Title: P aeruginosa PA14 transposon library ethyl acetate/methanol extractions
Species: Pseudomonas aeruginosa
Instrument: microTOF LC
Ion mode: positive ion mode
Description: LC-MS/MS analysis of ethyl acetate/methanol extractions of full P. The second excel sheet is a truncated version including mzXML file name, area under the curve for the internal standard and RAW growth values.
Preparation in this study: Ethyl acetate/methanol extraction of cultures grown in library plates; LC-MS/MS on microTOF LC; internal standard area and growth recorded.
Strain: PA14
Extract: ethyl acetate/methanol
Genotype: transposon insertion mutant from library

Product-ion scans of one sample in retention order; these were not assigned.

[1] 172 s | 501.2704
mz,intensity
230.115,100
337.225,42
261.121,37
183.148,32
155.080,31
229.098,27
213.085,26
217.135,25
233.131,24
245.131,20
240.172,19
184.079,19
301.197,18
365.220,16
338.217,15
156.086,14
234.133,14
408.183,13
268.168,12
136.074,12
204.136,11
70.071,10

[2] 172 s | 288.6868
mz,intensity
110.072,100
178.134,67
223.156,53
116.070,21
206.128,20
224.160,15
95.060,15
251.153,12
70.068,10
111.070,10
86.096,9
179.131,9
93.043,9
183.146,8
163.125,6
186.053,5
82.070,5
112.117,5
211.137,5
252.152,5
286.186,5
161.105,4

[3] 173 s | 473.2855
mz,intensity
229.156,100
217.131,42
183.152,13
230.158,12
247.033,11
245.123,10
194.022,7
312.122,7
391.671,7
215.128,6
263.140,6
218.135,6
284.187,6
325.229,6
259.088,6
416.264,6
184.085,5
310.173,5
360.190,5
415.178,5
68.055,5
185.167,5

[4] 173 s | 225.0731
mz,intensity
179.061,100
207.052,47
180.064,15
152.050,13
170.060,11
178.039,11
181.075,10
102.036,8
208.062,7
167.064,6
171.100,6
192.162,5
197.069,5
212.788,4

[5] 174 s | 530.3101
mz,intensity
229.156,100
127.088,21
155.083,20
230.157,8
284.140,7
302.150,4
217.134,4
70.067,3
274.158,3

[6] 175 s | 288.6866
mz,intensity
110.071,100
178.134,83
223.156,77
251.149,24
179.134,13
207.131,13
116.068,12
224.161,10
160.079,7
86.096,6
111.071,6
95.064,6
70.065,6
117.069,5
121.033,5
216.082,5
167.064,5
159.072,4
218.016,4
270.191,4
139.054,4
193.142,4

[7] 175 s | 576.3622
mz,intensity
251.150,100
211.143,100
223.154,95
183.147,49
178.134,33
110.066,31
326.212,28
229.154,19
224.157,17
217.132,8
253.151,8
138.067,8
206.124,8
327.205,8
230.151,8
184.152,7
212.146,7
252.148,7
122.052,6
361.194,6
430.691,6
454.081,6

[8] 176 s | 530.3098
mz,intensity
229.156,100
155.082,22
127.088,18
230.158,8
302.151,5
284.139,4

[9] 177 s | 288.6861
mz,intensity
110.070,100
178.133,97
223.158,30
70.069,22
116.071,20
86.096,18
207.136,13
102.055,13
155.094,12
179.143,10
82.053,9
166.061,9
184.085,9
242.109,9
149.105,9
180.151,9
243.181,9
168.087,8
205.104,8
119.064,8
153.101,8
159.098,8

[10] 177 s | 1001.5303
mz,intensity
337.227,100
365.221,82
155.078,58
594.318,57
230.117,43
261.127,30
183.151,30
233.133,29
772.389,28
484.279,24
595.323,21
390.180,19
505.247,17
408.174,16
136.076,15
448.233,13
631.333,13
188.102,12
371.206,12
480.267,12
741.445,12
568.216,12

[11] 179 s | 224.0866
mz,intensity
179.059,100
207.054,60
181.078,12
180.063,11
197.072,10
153.041,8
152.050,6
184.076,6
198.091,5
154.045,5
171.055,4
208.063,4
130.051,4
169.089,3

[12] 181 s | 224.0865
mz,intensity
179.060,100
207.058,35
180.061,26
197.070,11
171.053,10
170.060,9
208.060,9
152.059,6
153.047,5
181.083,5
154.049,3
209.012,3
220.168,3
214.820,3

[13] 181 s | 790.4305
mz,intensity
383.229,100
229.153,30
790.419,28
155.079,16
286.180,16
384.234,14
233.132,13
120.082,13
530.295,12
230.154,10
234.130,8
270.150,8
390.196,8
562.264,8
127.088,8
337.223,8
252.128,7
261.124,7
268.158,7
408.183,7
627.335,5
183.144,5

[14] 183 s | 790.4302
mz,intensity
383.232,100
229.155,42
286.177,28
790.419,18
384.230,17
261.127,13
530.305,9
233.125,9
217.134,9
245.129,9
136.079,7
390.189,7
287.179,7
155.082,7
531.307,6
120.080,6
408.188,6
230.156,5
337.218,5
365.219,4
505.235,3
302.150,3

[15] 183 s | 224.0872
mz,intensity
179.062,100
207.057,32
180.061,17
152.046,11
197.068,8
208.061,7
181.067,6
191.994,4
154.065,4
209.067,4
168.063,4
153.050,4
169.076,4
160.047,3

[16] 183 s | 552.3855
mz,intensity
229.154,100
211.142,52
183.150,32
230.156,17
324.227,10
342.244,8
306.205,7
315.747,6
199.110,5
70.068,5
169.130,5
182.084,5
393.275,5
536.258,4
297.238,4
366.191,4
503.248,4
86.095,4
184.160,4
296.234,4
403.183,4
418.217,4

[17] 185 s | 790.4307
mz,intensity
383.226,100
229.154,95
155.079,20
261.124,18
286.174,17
233.133,16
245.127,14
384.227,13
530.298,12
230.157,12
136.075,11
408.189,11
120.079,10
287.173,8
562.263,8
70.069,7
627.342,7
270.145,6
390.178,6
234.133,5
240.168,5
246.128,5

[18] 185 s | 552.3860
mz,intensity
229.154,100
211.145,69
183.148,34
324.229,15
230.157,12
70.067,10
167.155,8
184.156,7
306.213,7
296.219,6
439.295,5
307.220,5
464.764,5
212.147,4
181.122,4
214.054,4
182.136,4
458.247,3
164.128,3
252.208,3
285.133,3
310.671,3

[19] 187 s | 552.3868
mz,intensity
229.155,100
211.144,51
183.147,21
324.236,16
230.158,13
70.063,8
86.098,7
184.151,6
212.140,5
255.170,4
342.234,3
305.157,3

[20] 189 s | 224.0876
mz,intensity
179.061,100
207.055,50
180.064,16
197.074,13
224.084,13
152.050,9
181.076,8
208.061,7
171.060,6
170.063,6
153.045,4

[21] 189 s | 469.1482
mz,intensity
246.064,100
207.054,12
213.086,10
309.157,9
453.228,9
148.119,8
396.302,8
323.118,8
329.219,8
351.666,8
246.153,7
265.197,7
373.226,7
159.145,6
180.078,6
235.149,6
467.229,6
383.150,5
398.233,5
247.054,5
261.082,5
211.154,4

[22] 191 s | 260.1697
mz,intensity
175.065,100
176.062,39
147.068,35
188.071,33
159.067,29
186.064,22
162.061,18
130.066,16
172.081,15
148.072,14
158.054,13
258.155,13
177.071,11
190.065,11
189.086,11
226.128,10

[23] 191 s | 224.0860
mz,intensity
179.059,100
207.059,26
180.065,25
181.071,15
152.054,10
197.070,8
208.049,8
153.046,6
182.076,6
170.069,6
190.998,5
171.051,5
162.037,4

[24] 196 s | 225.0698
mz,intensity
179.060,100
207.051,65
180.060,15
170.064,12
159.072,10
153.037,9
185.080,8
129.050,7
186.035,7
178.036,6
152.046,6
172.060,6
197.075,6
209.002,6

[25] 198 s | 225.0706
mz,intensity
179.060,100
180.062,25
207.056,20
153.038,8
197.068,6
152.052,5
181.071,4
160.071,4
172.044,4
208.082,3

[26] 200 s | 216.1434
mz,intensity
159.068,100
155.063,9
92.075,9
145.055,8
172.074,8
214.119,6

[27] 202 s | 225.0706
mz,intensity
179.059,100
207.055,42
180.061,13
152.050,10
197.070,9
171.056,7
181.067,6
195.053,3
208.063,3

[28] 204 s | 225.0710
mz,intensity
179.059,100
207.055,41
180.066,15
152.049,13
225.067,9
170.058,6
153.042,6
171.056,5
208.059,5
197.075,3

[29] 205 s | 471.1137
mz,intensity
247.050,100
225.065,21
248.054,14
290.094,8
193.091,7

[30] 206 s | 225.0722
mz,intensity
179.060,100
207.055,33
180.063,13
197.072,7
152.049,6
153.045,4
208.059,4
171.055,4

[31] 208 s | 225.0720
mz,intensity
179.060,100
207.055,29
180.062,13
152.050,7
197.072,5
225.068,5
208.056,5
153.045,4

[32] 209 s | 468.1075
mz,intensity
247.044,100
253.042,19
330.004,10
239.172,10
171.117,10
237.028,10
215.183,9
225.064,9
121.096,9
244.156,9
394.057,9
207.056,8
465.039,8
273.053,8
304.211,8
149.089,7
239.050,7
225.170,7
244.036,6
309.077,6
413.290,6
294.113,6

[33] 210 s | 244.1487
mz,intensity
159.067,100
172.075,70
198.088,57
176.066,54
146.062,43
130.062,42
162.044,42
242.146,42
101.040,37
120.039,37
197.087,33
183.061,29
216.099,29
212.109,27
180.111,26
184.080,26
227.096,26
228.019,26
160.062,25
174.055,25
175.057,25
185.089,22

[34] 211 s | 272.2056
mz,intensity
184.077,100
159.068,88
172.076,73
270.181,69
185.086,40
158.061,37
175.057,35
160.078,28
173.078,24
235.069,23
146.062,21
223.118,21
267.046,21
186.083,18

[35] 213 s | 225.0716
mz,intensity
179.058,100
207.055,66
180.063,29
153.045,23
225.068,15
95.083,11
171.058,9
128.052,9
208.063,9
209.075,8
184.072,7
195.106,7
186.888,6

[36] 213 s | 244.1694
mz,intensity
244.169,100
184.073,27
159.068,26
160.076,15
242.152,14
172.083,13
186.070,9
174.051,8
129.136,8
179.052,8
188.058,8
167.072,7
146.054,7
187.062,7
216.100,7
170.093,6
177.062,6
185.080,6
147.119,6
176.071,5
213.075,5
202.084,4

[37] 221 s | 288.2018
mz,intensity
270.188,100
159.068,68
286.180,63
175.063,39
271.190,35
186.084,33
160.067,31
172.072,25
188.071,23
242.159,20
158.069,19
67.055,17
81.063,17
187.059,16
198.087,16
189.078,15
192.056,15
265.031,14
176.063,14
226.118,13
228.097,11
178.141,10

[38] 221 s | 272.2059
mz,intensity
172.077,100
270.187,70
184.077,35
159.068,32
185.077,28
186.092,27
168.079,25
173.082,24
160.071,19
146.055,16
162.053,15
175.067,13
202.094,12
156.081,12
174.098,11
240.150,11
152.062,10
177.045,10
144.074,9
124.074,9
183.057,9
256.131,9

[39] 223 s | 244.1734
mz,intensity
159.070,100
172.074,45
184.072,28
242.148,27
160.071,25
173.087,15
186.091,15
130.064,14
185.090,13
146.063,12
120.047,11
205.973,11
162.061,9
198.092,8
203.147,8
185.150,8
175.070,7
191.888,7
145.048,7
161.081,6
174.052,6

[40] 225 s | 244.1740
mz,intensity
244.170,100
159.068,51
184.076,17
172.079,16
160.077,9
185.081,8
177.028,5
173.082,5
175.061,5
217.133,5
130.065,5
186.092,5
174.081,4
224.014,4
149.058,3
147.073,3
213.094,3
227.269,3

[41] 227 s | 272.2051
mz,intensity
270.186,100
184.075,64
159.067,62
172.075,49
185.085,25
186.091,21
173.083,19
175.062,19
199.098,14
130.048,13
160.076,12
174.089,10
168.074,9
169.080,8
132.050,7
91.062,5

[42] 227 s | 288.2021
mz,intensity
286.179,100
270.190,66
159.068,59
172.072,54
160.070,53
173.080,52
188.066,51
200.105,49
175.058,44
199.097,33
268.173,31
174.057,28
183.066,24
185.089,22
271.198,22
146.054,21
198.092,21
162.050,20
201.080,19
147.073,18
196.078,18
186.073,18

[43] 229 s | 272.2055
mz,intensity
270.186,100
184.075,68
172.074,56
159.069,49
185.080,49
192.206,18
175.066,18
186.092,11
160.071,11
177.036,10
230.141,9
210.099,8
145.052,7
242.962,7
161.076,7
168.078,7
256.181,7
199.088,6
198.095,5

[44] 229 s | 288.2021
mz,intensity
270.184,100
159.069,80
286.179,57
172.076,54
175.061,48
147.065,41
186.082,37
271.188,31
174.055,26
188.066,23
198.086,23
144.043,23
202.089,22
191.059,22
132.047,18
200.063,16
160.077,15
163.064,14
173.081,13
156.080,13
184.082,13
216.093,13

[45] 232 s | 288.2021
mz,intensity
270.186,100
159.069,42
271.187,19
286.181,17
184.073,15
172.074,13
186.081,13
198.090,11
175.064,9
160.071,7
185.085,6
176.063,4
173.084,4
188.068,4
145.055,4
199.104,4
143.089,3
183.072,3
268.173,3
272.196,3
162.057,3
156.080,3

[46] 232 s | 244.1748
mz,intensity
244.171,100
159.068,67
172.077,32
185.080,22
160.079,13
242.155,13
175.053,10
184.077,9
130.054,8
147.065,6
198.085,5
158.045,5
174.056,5
189.073,4
219.090,4
185.141,4
186.092,4
118.043,4
210.812,4
228.144,3
120.081,3
213.122,3

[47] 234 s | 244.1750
mz,intensity
159.068,100
172.075,65
175.063,30
184.076,23
160.073,12
173.081,11
185.082,11
197.052,10
146.062,9
187.063,7
158.065,7
186.058,7
242.157,7
230.151,6
204.074,6
188.058,6
174.079,5
199.066,5
168.079,5
198.100,4
68.018,4

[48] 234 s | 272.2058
mz,intensity
159.067,100
270.185,89
184.074,46
172.076,38
185.083,25
160.074,24
186.077,16
131.068,12
158.063,10
143.097,9
177.096,8
166.069,8
176.063,8
148.072,7
175.061,7
180.077,7
188.067,7
173.091,6
211.136,6
200.106,6
270.338,6
229.176,5

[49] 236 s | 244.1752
mz,intensity
159.067,100
172.075,71
184.077,49
160.070,32
242.155,31
185.080,19
173.076,18
161.072,14
175.064,10
186.088,10
130.065,9
183.057,8
223.023,8
217.133,6
137.010,6
158.057,6
167.988,6
187.058,6
147.070,6
168.079,5
242.287,5
198.091,5

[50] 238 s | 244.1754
mz,intensity
159.069,100
172.076,46
184.076,19
160.073,16
185.081,8
242.157,8
186.088,5
158.061,4
173.078,3

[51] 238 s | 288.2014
mz,intensity
286.181,100
175.065,86
186.056,58
198.089,57
159.068,53
176.071,50
162.056,40
188.071,34
199.096,33
189.080,31
157.085,28
184.076,28
172.073,26
147.068,22
146.052,17
168.087,16
187.072,16
119.078,16
160.063,16
217.095,16
147.127,14
158.057,12

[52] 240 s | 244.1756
mz,intensity
159.069,100
172.076,35
160.073,21
173.084,10
186.056,8
184.076,5
120.046,5
158.057,5
162.061,4
130.063,3
242.153,3

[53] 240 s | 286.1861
mz,intensity
198.092,100
184.074,95
159.068,77
147.067,52
186.063,52
188.073,44
199.092,44
144.043,41
175.064,38
212.109,32
269.176,30
196.078,29
183.066,28
162.051,27
226.127,27
160.079,27
146.051,21
172.073,21
176.080,21
141.068,21
130.070,20
174.060,20

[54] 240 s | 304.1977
mz,intensity
286.182,100
159.069,60
175.066,28
198.093,27
184.075,18
162.058,17
287.178,16
172.081,14
174.058,14
176.074,14
109.107,12
201.108,11
146.050,11
130.073,9
134.064,9
254.150,9
160.075,8
173.082,8
177.071,7
185.081,7
240.139,7
183.066,7

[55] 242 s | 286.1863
mz,intensity
159.065,100
175.062,94
188.075,58
198.092,57
158.062,53
199.092,49
186.058,41
184.076,37
185.076,35
162.054,33
270.180,33
240.135,32
160.075,26
110.034,22
183.065,22
146.070,18
212.109,17
170.059,16
145.093,15
147.071,15
168.070,15
200.097,15

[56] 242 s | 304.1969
mz,intensity
286.178,100
287.182,21
302.180,13
147.065,12
175.064,11
184.076,10
203.055,7
146.059,7
210.090,6
219.071,6
132.079,6
204.065,6
103.062,6
176.067,5
212.100,5
226.117,5
162.052,4
172.068,4
228.106,4

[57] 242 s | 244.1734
mz,intensity
186.057,100
159.064,92
242.148,81
172.077,71
177.036,54
173.079,51
130.065,38
178.958,33
200.069,32

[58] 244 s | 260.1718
mz,intensity
159.069,100
175.063,94
172.075,37
186.091,33
162.055,25
158.060,20
188.070,19
147.068,17
160.070,17
146.060,17
176.067,14
130.065,9
187.091,8
173.081,7
144.048,7
258.161,5
189.076,5
200.107,4
214.122,4
148.072,3
242.155,3

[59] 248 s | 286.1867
mz,intensity
172.078,100
159.066,94
175.064,68
188.069,68
184.075,53
185.080,53
198.090,51
145.054,47
212.111,41
199.095,38
183.071,36
284.203,34
173.077,33
200.081,28
241.139,26
132.041,25
144.044,25
270.181,23
226.124,23
240.143,21
202.085,18
169.089,17

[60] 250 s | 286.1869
mz,intensity
159.071,100
198.089,74
175.064,68
184.075,61
186.056,51
188.069,41
185.084,40
158.057,31
162.053,31
172.074,31
183.070,27
160.070,24
130.068,23
202.083,19
199.092,17
284.207,15
268.167,15
173.085,15
213.114,13
174.056,12
212.112,12
196.078,11

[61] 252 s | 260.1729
mz,intensity
175.064,100
188.071,17
147.069,15
146.060,13
176.067,10
189.076,4

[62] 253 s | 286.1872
mz,intensity
184.077,100
198.092,75
159.067,60
172.075,51
162.055,49
188.068,33
183.069,32
212.107,29
146.059,28
186.073,25
175.061,19
284.200,19
147.067,19
176.068,19
185.080,17
130.064,17
174.057,15
145.047,14
158.058,14
202.089,13
172.144,11
199.094,11

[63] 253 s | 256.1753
mz,intensity
175.061,100
186.055,67
172.074,60
184.072,53
146.063,43
188.071,36
159.064,36
176.062,22
202.075,13
147.073,12
163.149,12
254.155,12
198.090,12
173.090,10
185.084,10
